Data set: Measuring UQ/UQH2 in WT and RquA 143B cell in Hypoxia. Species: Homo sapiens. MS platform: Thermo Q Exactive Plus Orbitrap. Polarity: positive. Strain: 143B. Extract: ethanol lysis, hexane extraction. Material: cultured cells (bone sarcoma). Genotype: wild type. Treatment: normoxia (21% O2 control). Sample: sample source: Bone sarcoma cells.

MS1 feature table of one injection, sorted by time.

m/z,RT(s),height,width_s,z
922.785,357,1.4e5,5,-
813.691,357,6.9e4,5,-
823.525,357,6.8e4,2,-
638.647,357,4.7e4,5,-
618.632,357,7.5e4,3,-
805.593,358,4.8e4,1,-
797.591,358,1.4e5,32,-
822.538,358,1.4e5,21,1
800.541,358,1.3e5,63,-
804.578,358,1.1e5,8,-
876.567,358,9.3e4,48,1
744.488,358,7.9e4,2,-
879.739,358,6.0e4,15,-
858.583,358,5.7e4,7,-
857.579,358,5.3e4,1,-
872.554,358,4.0e4,9,-
772.578,358,1.3e5,65,-
856.592,358,9.5e4,65,-
896.743,358,9.5e4,2,-
606.542,358,8.9e4,21,-
741.553,358,6.3e4,65,-
724.521,358,6.2e4,43,-
874.781,358,5.4e4,19,1
874.562,358,4.4e4,8,-
890.509,358,4.1e4,4,-
840.533,358,8.4e4,35,1
685.551,359,1.2e5,6,1
760.860,359,7.7e4,1,-
775.612,359,4.9e4,8,-
742.556,359,1.1e5,74,-
617.642,359,7.1e4,1,-
744.488,359,7.0e4,1,-
918.689,359,5.9e4,4,-
924.765,359,4.1e4,1,-
618.641,360,8.1e4,8,-
643.661,360,6.0e4,76,-
760.871,360,7.7e4,2,-
823.521,360,5.5e4,2,-
885.659,360,4.4e4,1,-
732.817,360,4.2e4,10,-
918.711,360,4.0e4,1,-
851.717,360,7.5e4,2,-
617.630,360,6.2e4,2,-
886.667,360,4.9e4,1,-
927.756,360,4.8e4,1,-
665.698,361,4.4e4,6,-
664.694,361,8.6e4,7,-
805.585,361,4.9e4,2,-
873.772,361,6.2e4,11,-
847.762,361,5.7e4,6,1
773.592,362,4.9e4,4,-
880.735,362,6.0e4,8,-
868.690,362,1.1e5,8,1
851.708,362,1.0e5,6,1
872.766,362,1.0e5,12,-
846.758,362,1.0e5,7,-
760.861,362,6.8e4,2,-
813.670,362,5.4e4,3,-
927.772,363,4.2e4,1,-
885.671,363,5.2e4,3,-
825.695,364,1.5e5,6,1
820.744,364,1.3e5,6,-
804.588,364,9.6e4,27,1
774.594,364,8.4e4,1,-
821.759,364,7.6e4,6,1
813.691,364,6.2e4,2,-
745.492,364,4.1e4,5,-
874.553,365,4.4e4,10,-
816.654,365,8.4e4,5,-
877.727,365,8.0e4,18,-
813.670,365,6.7e4,6,-
802.595,365,4.6e4,40,-
775.610,365,4.3e4,49,-
799.680,365,1.3e5,5,-
878.716,365,5.7e4,18,-
823.544,365,5.7e4,7,-
773.585,366,5.1e4,1,-
794.726,366,8.1e4,5,-
800.685,366,6.3e4,4,-
923.743,366,5.0e4,7,-
817.670,366,4.4e4,2,-
925.777,366,4.2e4,1,-
881.749,366,4.1e4,1,-
618.645,366,7.4e4,1,-
617.630,366,7.1e4,23,-
750.535,366,4.4e4,17,-
618.646,367,6.8e4,2,-
638.644,368,4.6e4,8,-
815.660,369,5.4e4,1,-
638.627,369,5.3e4,3,1
773.578,370,4.6e4,3,-
770.512,370,1.2e5,24,-
822.538,370,1.1e5,9,-
925.802,370,6.8e4,9,-
972.745,370,5.5e4,11,-
922.725,370,4.6e4,11,-
813.691,370,5.6e4,4,-
929.757,371,9.2e4,9,1
823.546,371,4.7e4,1,-
744.489,371,7.8e4,13,1
971.744,371,7.4e4,13,-
618.637,371,7.2e4,7,-
813.670,371,5.7e4,1,-
923.744,371,4.4e4,12,-
950.820,371,4.3e4,11,-
640.650,371,9.7e4,3,-
839.502,371,4.3e4,5,-
955.773,371,4.2e4,12,-
873.773,371,4.1e4,9,-
924.801,371,9.7e4,6,-
618.646,371,6.4e4,2,-
851.554,372,5.4e4,46,-
805.595,372,4.2e4,2,-
641.636,372,4.5e4,4,-
867.673,372,5.7e4,2,-
773.594,372,5.0e4,6,-
919.714,373,1.8e5,10,1
903.744,373,8.8e4,9,-
899.780,373,5.9e4,22,-
816.562,373,5.9e4,5,-
772.286,373,4.4e4,5,-
687.568,373,1.0e5,7,1
898.771,373,9.5e4,19,-
904.742,373,5.9e4,7,-
823.524,374,6.2e4,7,-
640.634,374,8.8e4,3,-
618.636,374,7.3e4,1,-
867.694,374,4.7e4,4,-
743.562,374,4.4e4,16,-
905.756,374,4.2e4,6,-
867.539,375,5.8e4,36,-
641.654,375,4.9e4,4,-
805.591,375,4.4e4,3,-
858.600,377,5.4e4,43,-
855.686,377,7.7e4,5,-
773.580,377,6.1e4,25,-
805.588,377,4.7e4,9,-
879.766,377,4.3e4,3,-
874.551,377,4.1e4,6,-
882.704,377,4.1e4,2,-
744.492,377,6.3e4,3,1
881.717,378,6.0e4,7,-
701.517,378,5.6e4,13,-
823.546,378,5.6e4,1,-
640.633,378,9.6e4,10,1
618.647,378,6.9e4,2,-
658.648,378,4.4e4,4,-
815.569,379,5.2e4,50,-
700.517,379,1.0e5,13,-
829.673,379,4.9e4,6,-
624.588,379,4.2e4,4,-
813.675,379,6.6e4,8,-
774.591,380,7.5e4,2,-
822.538,380,1.0e5,8,-
618.638,380,6.4e4,4,-
823.525,380,5.3e4,3,-
898.743,382,4.4e4,2,-
771.603,382,6.8e4,12,-
606.541,382,6.7e4,5,-
618.647,382,6.5e4,1,-
744.492,382,5.8e4,1,-
822.518,383,1.1e5,3,1
880.767,383,4.2e4,2,-
774.590,383,6.8e4,3,-
617.642,384,6.2e4,3,-
641.654,384,5.0e4,2,-
670.614,384,4.6e4,9,-
658.647,384,5.4e4,23,-
906.766,385,4.1e4,1,-
606.556,385,5.4e4,2,-
618.646,385,7.1e4,1,-
822.538,386,9.5e4,6,-
606.542,386,6.0e4,2,-
641.636,386,4.3e4,2,-
618.636,386,7.6e4,3,-
641.653,386,5.0e4,8,-
606.556,387,6.0e4,4,-
813.672,387,4.3e4,2,-
774.608,387,9.0e4,17,-
618.642,388,7.5e4,11,-
875.792,388,1.4e5,8,1
900.803,388,9.5e4,9,-
923.738,388,8.9e4,11,1
906.756,388,6.6e4,11,-
741.555,388,5.1e4,12,-
683.415,388,4.4e4,17,-
823.546,388,4.7e4,3,-
822.516,388,1.0e5,16,-
901.816,388,6.0e4,7,-
804.585,389,6.5e4,32,-
727.459,389,5.9e4,66,-
905.755,389,1.1e5,11,-
606.541,389,5.4e4,2,-
813.665,389,4.2e4,1,-
606.542,390,6.0e4,4,-
626.598,391,6.1e4,1,-
823.521,391,4.7e4,10,-
703.577,391,4.1e4,1,-
856.591,393,6.1e4,1,-
626.598,393,7.8e4,4,-
